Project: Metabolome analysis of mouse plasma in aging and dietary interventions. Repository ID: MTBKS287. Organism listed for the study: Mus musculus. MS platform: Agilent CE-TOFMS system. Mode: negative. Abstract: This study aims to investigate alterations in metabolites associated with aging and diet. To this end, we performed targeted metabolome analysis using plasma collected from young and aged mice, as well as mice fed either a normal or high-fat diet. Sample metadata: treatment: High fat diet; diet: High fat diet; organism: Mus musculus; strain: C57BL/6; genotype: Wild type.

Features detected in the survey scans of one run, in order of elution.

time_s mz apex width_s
1251 62.031 2.5e3 9
1251 118.489 1.9e3 6
1252 60.211 6.5e3 4
1252 94.016 3.9e3 222
1252 60.640 3.7e3 4
1252 61.208 2.4e3 7
1253 75.983 1.9e3 7
1254 59.945 7.7e3 7
1254 60.491 4.2e3 5
1254 92.358 2.3e3 9
1254 61.637 1.7e3 6
1255 60.166 7.0e3 11
1255 58.873 4.1e3 5
1255 118.964 1.8e3 9
1256 92.419 2.2e3 7
1256 123.993 2.0e3 30
1256 121.945 1.4e3 6
1256 120.173 7.6e3 10
1256 58.941 4.8e3 7
1256 60.881 2.9e3 5
1256 118.704 1.7e3 6
1256 294.981 1.3e3 56
1257 194.988 1.6e3 5
1258 92.336 2.4e3 5
1258 60.184 6.8e3 6
1259 119.834 9.0e3 5
1259 58.784 4.3e3 4
1259 121.419 2.0e3 5
1259 121.701 1.7e3 7
1260 118.375 2.1e3 5
1260 61.545 1.7e3 5
1261 77.023 1.4e3 21
1262 120.977 2.5e3 5
1262 118.426 2.1e3 9
1262 120.574 3.7e3 7
1262 118.603 1.8e3 5
1263 119.885 8.0e3 6
1263 120.287 5.9e3 7
1263 62.032 2.5e3 4
1263 62.103 1.4e3 5
1264 92.313 2.7e3 11
1264 61.135 2.5e3 4
1264 91.037 1.5e3 6
1264 152.063 1.4e3 8
1264 60.184 7.1e3 8
1266 118.831 1.6e3 9
1266 144.996 1.5e3 13
1266 92.358 2.4e3 5
1266 118.805 1.7e3 5
1266 106.025 1.7e3 19
1267 92.130 7.5e3 4
1267 121.470 1.9e3 7
1267 194.988 1.7e3 35
1268 120.766 3.0e3 5
1268 137.047 2.0e3 510
1268 61.445 2.0e3 6
1268 61.527 1.8e3 5
1268 59.877 9.0e3 5
1268 60.545 3.9e3 7
1270 62.027 2.4e3 6
1270 121.894 1.4e3 8
1271 59.954 7.8e3 5
1271 58.941 4.6e3 3
1271 92.313 2.6e3 3
1271 61.609 1.8e3 7
1272 61.427 1.9e3 5
1272 58.909 4.2e3 3
1272 92.195 4.1e3 5
1272 94.992 1.4e3 31
1273 120.907 2.7e3 3
1273 121.394 1.9e3 7
1274 60.166 7.2e3 13
1274 120.856 2.9e3 13
1274 121.650 1.6e3 7
1274 144.995 1.4e3 5
1275 60.690 3.1e3 5
1275 60.781 3.0e3 9
1276 120.382 4.8e3 5
1276 61.628 1.6e3 3
1276 119.885 8.3e3 5
1276 122.047 2.7e3 9
1277 121.368 2.1e3 7
1278 118.704 1.9e3 4
1278 61.696 1.6e3 5
1278 60.659 3.4e3 9
1279 61.090 3.1e3 10
1279 682.024 1.9e3 29
1279 91.036 1.7e3 7
1280 120.958 2.6e3 6
1280 118.236 2.2e3 5
1280 121.335 2.2e3 6
1280 75.980 2.1e3 133
1280 123.993 2.0e3 9
1280 58.580 3.2e3 7
1280 60.872 2.8e3 7
1280 58.462 1.5e3 7
1281 118.927 1.9e3 12
1282 73.031 1.4e3 43
1283 60.184 6.9e3 13
1283 120.638 3.3e3 5
1284 118.729 1.9e3 7
1284 61.718 1.6e3 5
1285 120.173 7.9e3 14
1285 121.868 1.5e3 4
1286 121.227 2.4e3 5
1286 61.126 2.7e3 5
1286 106.025 1.7e3 13
1286 124.039 1.5e3 6
1286 62.099 1.4e3 7
1287 60.636 3.6e3 5
1287 121.355 2.2e3 4
1288 121.143 2.9e3 6
1288 92.336 2.4e3 5
1289 60.328 5.3e3 4
1290 118.141 2.2e3 4
1291 134.043 2.6e3 52
1291 118.736 1.8e3 9
1291 92.514 1.6e3 9
1292 92.162 4.4e3 8
1292 91.037 2.2e3 6
1292 77.023 2.1e3 5
1292 121.419 2.0e3 5
1292 61.472 1.9e3 8
1292 61.764 1.6e3 5
1292 92.129 8.1e3 9
1292 152.059 1.4e3 35
1293 92.313 2.6e3 8
1293 121.856 1.6e3 5
1293 61.947 1.4e3 9
1294 60.202 7.2e3 5
1294 120.932 2.7e3 4
1294 60.274 5.7e3 7
1294 61.856 1.4e3 5
1295 61.436 2.0e3 9
1295 61.491 1.9e3 5
1296 60.148 7.3e3 5
1296 118.976 1.7e3 4
1296 61.336 2.1e3 5
1296 106.025 1.7e3 8
1297 61.545 1.8e3 6
1297 75.983 1.7e3 7
1298 696.024 1.4e3 7
1298 96.973 1.7e3 154
1299 77.999 2.9e3 5
1299 123.992 1.9e3 12
1300 121.438 2.1e3 3
1300 121.714 1.5e3 6
1300 94.991 1.4e3 7
1300 120.990 2.5e3 6
1300 92.592 1.4e3 5
1301 61.090 3.2e3 4
1301 61.263 2.2e3 6
1302 61.829 1.4e3 5
1304 118.425 2.0e3 5
1304 106.021 1.9e3 13
1304 134.044 2.6e3 25
1306 120.875 2.9e3 7
1306 61.719 1.7e3 9
1306 118.482 2.1e3 10
1307 58.722 4.3e3 3
1307 60.568 3.8e3 5
1308 194.983 1.6e3 3
1308 60.885 2.7e3 7
1308 61.801 1.4e3 8
1309 60.166 7.2e3 23
1309 60.854 2.8e3 7
1309 77.022 1.9e3 8
1310 59.949 8.0e3 14
1310 60.681 3.4e3 12
1310 118.926 1.9e3 5
1310 92.475 1.8e3 6
1310 92.581 1.4e3 8
1310 120.332 5.3e3 6
1310 92.190 3.8e3 5
1310 123.993 1.8e3 7
1310 682.027 1.7e3 10
1311 120.503 4.3e3 5
1311 62.029 2.2e3 5
1311 62.066 1.5e3 5
1312 92.162 7.9e3 11
1312 121.470 2.0e3 3
1312 152.063 1.3e3 3
1313 92.131 8.2e3 31
1313 144.995 1.7e3 36
1313 61.646 1.6e3 6
1314 60.184 6.8e3 24
1314 58.594 3.6e3 9
1314 118.882 1.7e3 7
1314 77.999 2.9e3 5
1314 92.336 2.5e3 5
1314 121.335 2.1e3 3
1315 60.342 5.1e3 5
1315 120.964 2.6e3 3
1315 118.451 2.1e3 5
1315 118.577 2.0e3 5
1316 60.166 7.0e3 6
1316 58.842 4.3e3 5
1316 152.059 1.5e3 25
1317 58.971 4.6e3 7
1317 118.843 1.7e3 3
